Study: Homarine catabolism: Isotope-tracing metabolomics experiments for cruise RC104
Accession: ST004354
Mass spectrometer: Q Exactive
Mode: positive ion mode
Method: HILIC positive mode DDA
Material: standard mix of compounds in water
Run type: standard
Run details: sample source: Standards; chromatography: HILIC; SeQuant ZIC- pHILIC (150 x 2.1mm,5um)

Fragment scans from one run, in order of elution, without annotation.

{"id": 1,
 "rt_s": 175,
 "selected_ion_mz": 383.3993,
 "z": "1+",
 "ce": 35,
 "x": [63.063,141.955,145.086,153.075,175.210,193.134,194.022,219.158,219.169,313.176,353.127,359.775],
 "rel_int": [17.7,58.7,20.2,18.2,20.5,100.0,18.9,39.2,42.7,27.5,21.6,18.9]}

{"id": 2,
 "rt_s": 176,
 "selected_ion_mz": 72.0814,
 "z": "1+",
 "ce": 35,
 "x": [53.039,55.055,56.050,57.058,72.082],
 "rel_int": [0.7,21.9,1.0,8.1,100.0]}

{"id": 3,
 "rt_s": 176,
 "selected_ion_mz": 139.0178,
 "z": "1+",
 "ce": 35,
 "x": [56.966,111.092,121.040,122.097],
 "rel_int": [100.0,29.2,49.5,31.7]}

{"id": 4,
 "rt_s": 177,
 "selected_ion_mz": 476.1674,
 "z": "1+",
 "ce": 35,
 "x": [51.924,107.854,144.993,147.003,168.016,226.977,233.040,234.043,234.077,251.047,252.050,287.061,308.113,356.247,364.175,394.904,420.238,424.177,457.851],
 "rel_int": [6.5,8.4,24.4,17.4,8.3,8.6,15.1,11.6,100.0,20.7,20.6,8.2,9.8,7.2,19.8,9.1,20.7,8.4,8.7]}

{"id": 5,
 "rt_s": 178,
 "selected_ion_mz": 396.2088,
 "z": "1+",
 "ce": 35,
 "x": [50.988,50.997,59.061,75.897,128.954,217.799,217.812,260.783,284.991,286.292,343.984,371.420],
 "rel_int": [19.3,28.3,21.9,21.8,31.9,43.7,100.0,25.0,24.5,24.9,28.6,23.0]}

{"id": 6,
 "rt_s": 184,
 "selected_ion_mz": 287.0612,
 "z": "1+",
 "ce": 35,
 "x": [87.978,113.021,217.948,222.074,287.061],
 "rel_int": [100.0,3.4,3.4,4.8,62.5]}

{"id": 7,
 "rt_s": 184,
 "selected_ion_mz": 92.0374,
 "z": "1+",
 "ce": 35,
 "x": [52.019,65.027,66.022,69.945,72.900,83.057,92.037],
 "rel_int": [100.0,17.9,13.5,7.0,5.9,9.7,10.2]}

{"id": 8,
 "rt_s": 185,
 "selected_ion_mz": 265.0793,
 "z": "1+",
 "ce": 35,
 "x": [58.064,100.076,139.037,147.160,149.032,190.058,221.029,241.987,265.080],
 "rel_int": [0.9,1.0,4.2,1.0,36.4,0.9,2.8,1.0,100.0]}

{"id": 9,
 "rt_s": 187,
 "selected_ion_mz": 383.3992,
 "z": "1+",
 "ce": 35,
 "x": [58.965,62.885,83.934,128.954,141.955,184.176,193.133,216.830,216.843,249.880,261.278,313.176,320.828,339.345,339.373,345.980],
 "rel_int": [14.0,15.4,15.1,17.7,46.9,14.9,100.0,95.8,28.9,16.8,17.9,19.6,14.0,15.2,20.7,14.1]}

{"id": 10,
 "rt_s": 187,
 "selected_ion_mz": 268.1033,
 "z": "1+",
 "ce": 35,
 "x": [57.071,71.086,86.920,96.081,112.076,136.062,162.159,182.973,205.035,226.938,226.955,245.033],
 "rel_int": [36.6,54.2,35.1,39.1,38.2,49.7,34.1,35.9,47.5,41.9,45.7,100.0]}

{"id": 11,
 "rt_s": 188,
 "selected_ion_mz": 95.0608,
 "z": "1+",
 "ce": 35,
 "x": [53.998,54.035,67.055,68.050,72.029,78.881,81.034,95.061],
 "rel_int": [6.5,16.1,9.6,13.6,10.9,5.0,4.7,100.0]}

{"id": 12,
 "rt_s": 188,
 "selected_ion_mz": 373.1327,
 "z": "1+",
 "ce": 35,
 "x": [55.002,87.978,185.218,226.975,265.080,274.346,288.065],
 "rel_int": [21.3,42.1,21.1,22.0,41.2,21.4,100.0]}

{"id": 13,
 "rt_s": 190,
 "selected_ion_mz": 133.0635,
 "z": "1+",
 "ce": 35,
 "x": [62.038,71.077,72.081,87.045,105.070,110.047,116.058],
 "rel_int": [46.4,52.6,100.0,76.5,81.4,61.0,67.5]}

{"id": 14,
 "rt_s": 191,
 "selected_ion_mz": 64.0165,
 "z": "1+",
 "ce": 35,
 "x": [52.935,55.733,56.093,59.305,64.019],
 "rel_int": [64.4,68.1,65.9,64.6,100.0]}

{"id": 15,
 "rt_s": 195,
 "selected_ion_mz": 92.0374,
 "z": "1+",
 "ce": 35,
 "x": [52.019,65.027,72.983,73.062,92.037],
 "rel_int": [100.0,24.2,9.1,7.4,18.2]}

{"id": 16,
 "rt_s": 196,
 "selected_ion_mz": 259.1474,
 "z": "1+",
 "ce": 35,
 "x": [133.101,161.133,175.112,189.164,217.159,219.763],
 "rel_int": [38.6,26.9,29.7,27.6,100.0,77.6]}

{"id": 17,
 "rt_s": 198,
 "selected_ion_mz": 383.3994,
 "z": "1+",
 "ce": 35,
 "x": [56.071,62.983,76.068,76.082,128.954,141.955,165.139,193.134,215.178,246.779,313.175],
 "rel_int": [8.3,7.2,9.9,9.8,9.9,12.1,12.5,56.5,100.0,8.7,21.1]}

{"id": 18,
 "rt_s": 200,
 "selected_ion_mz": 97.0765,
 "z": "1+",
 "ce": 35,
 "x": [70.066,71.882,86.082,97.077],
 "rel_int": [7.0,1.0,1.1,100.0]}

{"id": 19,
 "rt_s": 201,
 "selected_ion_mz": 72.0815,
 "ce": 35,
 "x": [53.039,55.055,56.050,57.058,72.082],
 "rel_int": [0.8,21.4,0.5,8.3,100.0]}

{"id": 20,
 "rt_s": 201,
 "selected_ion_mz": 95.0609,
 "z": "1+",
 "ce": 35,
 "x": [53.998,54.035,65.965,66.048,67.055,68.050,72.029,95.061],
 "rel_int": [13.0,19.3,4.1,4.6,8.5,9.4,15.3,100.0]}

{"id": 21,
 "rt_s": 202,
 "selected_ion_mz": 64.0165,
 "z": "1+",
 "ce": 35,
 "x": [53.104,53.902,54.204,64.019],
 "rel_int": [89.6,72.7,80.2,100.0]}

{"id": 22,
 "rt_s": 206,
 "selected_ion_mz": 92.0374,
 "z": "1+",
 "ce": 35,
 "x": [52.019,65.027,66.022,69.959,92.037],
 "rel_int": [100.0,13.0,8.7,7.1,14.0]}

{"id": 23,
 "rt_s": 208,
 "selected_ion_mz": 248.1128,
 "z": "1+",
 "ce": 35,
 "x": [55.046,101.049,107.967,128.954,133.101,147.117,189.164],
 "rel_int": [32.7,47.5,100.0,44.2,96.9,64.5,85.4]}

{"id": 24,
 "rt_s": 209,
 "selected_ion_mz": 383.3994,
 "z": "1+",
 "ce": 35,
 "x": [59.061,128.954,193.134,313.176,327.077,365.207],
 "rel_int": [17.4,39.1,100.0,36.6,20.4,21.1]}

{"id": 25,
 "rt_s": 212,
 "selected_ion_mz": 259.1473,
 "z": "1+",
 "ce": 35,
 "x": [81.883,199.149,203.180,213.164,217.159,231.175],
 "rel_int": [27.5,37.5,36.3,32.6,100.0,47.2]}

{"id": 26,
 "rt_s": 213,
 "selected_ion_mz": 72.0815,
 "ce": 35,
 "x": [55.055,56.050,57.058,72.082],
 "rel_int": [22.9,0.7,8.8,100.0]}

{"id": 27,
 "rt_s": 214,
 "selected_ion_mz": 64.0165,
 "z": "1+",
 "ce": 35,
 "x": [53.105,54.233,57.561,57.943,64.019],
 "rel_int": [30.6,29.7,34.6,30.5,100.0]}

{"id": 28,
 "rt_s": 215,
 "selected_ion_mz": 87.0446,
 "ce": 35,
 "x": [53.039,58.066,70.066,87.045],
 "rel_int": [2.4,2.5,100.0,71.2]}

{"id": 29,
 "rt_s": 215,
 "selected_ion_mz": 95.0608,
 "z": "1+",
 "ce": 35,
 "x": [53.998,54.035,67.055,68.050,72.029,77.993,85.908,95.061],
 "rel_int": [11.6,16.4,16.4,10.4,17.7,4.0,4.3,100.0]}

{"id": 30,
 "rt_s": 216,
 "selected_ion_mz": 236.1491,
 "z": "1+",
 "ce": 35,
 "x": [58.080,62.983,86.061,106.959,146.988,189.881,212.897,217.800,217.888,232.847],
 "rel_int": [18.7,40.9,16.1,17.5,35.6,23.9,38.4,100.0,17.0,16.7]}

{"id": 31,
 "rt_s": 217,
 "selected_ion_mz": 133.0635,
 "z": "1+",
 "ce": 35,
 "x": [54.028,62.008,72.082,79.068,105.070,123.138],
 "rel_int": [61.6,62.2,100.0,63.3,69.5,68.3]}

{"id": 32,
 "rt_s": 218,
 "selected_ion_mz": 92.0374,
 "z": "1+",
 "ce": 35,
 "x": [52.019,65.027,92.037],
 "rel_int": [100.0,22.9,9.8]}

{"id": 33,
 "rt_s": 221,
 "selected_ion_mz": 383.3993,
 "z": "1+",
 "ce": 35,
 "x": [84.965,89.060,128.954,193.134,218.039,302.000,364.868],
 "rel_int": [15.7,20.6,36.0,100.0,78.9,16.9,20.1]}

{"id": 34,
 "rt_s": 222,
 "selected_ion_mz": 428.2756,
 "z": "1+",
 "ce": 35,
 "x": [54.052,90.046,247.010,325.330,339.756],
 "rel_int": [23.2,24.0,31.5,100.0,28.8]}

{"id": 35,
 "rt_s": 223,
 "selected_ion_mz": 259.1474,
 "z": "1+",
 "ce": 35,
 "x": [57.071,79.030,79.089,105.070,169.991,189.164,203.180,217.159,218.852,218.865,245.048],
 "rel_int": [28.3,29.8,29.6,36.2,31.2,53.9,46.4,100.0,59.5,78.0,31.5]}

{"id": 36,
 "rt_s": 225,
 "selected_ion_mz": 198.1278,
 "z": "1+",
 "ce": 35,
 "x": [61.998,62.042,69.071,72.081,79.044,83.086,95.086,97.065,105.029,138.928,147.834,165.115,180.102,198.128],
 "rel_int": [2.1,1.8,3.4,2.2,2.1,2.2,2.2,2.4,2.0,2.6,2.2,5.1,4.5,100.0]}

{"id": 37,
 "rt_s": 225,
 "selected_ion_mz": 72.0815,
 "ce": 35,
 "x": [55.055,56.050,57.058,72.082],
 "rel_int": [22.0,1.2,7.8,100.0]}

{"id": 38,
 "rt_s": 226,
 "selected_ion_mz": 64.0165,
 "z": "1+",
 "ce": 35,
 "x": [50.421,50.747,57.785,64.019],
 "rel_int": [40.2,49.0,47.6,100.0]}

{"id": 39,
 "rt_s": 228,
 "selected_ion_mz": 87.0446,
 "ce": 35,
 "x": [53.039,58.066,70.066,87.045],
 "rel_int": [3.2,3.0,97.1,100.0]}

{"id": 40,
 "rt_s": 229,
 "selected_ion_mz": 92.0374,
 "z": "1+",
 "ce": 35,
 "x": [52.019,65.027,82.909,92.037],
 "rel_int": [100.0,21.0,9.0,16.0]}
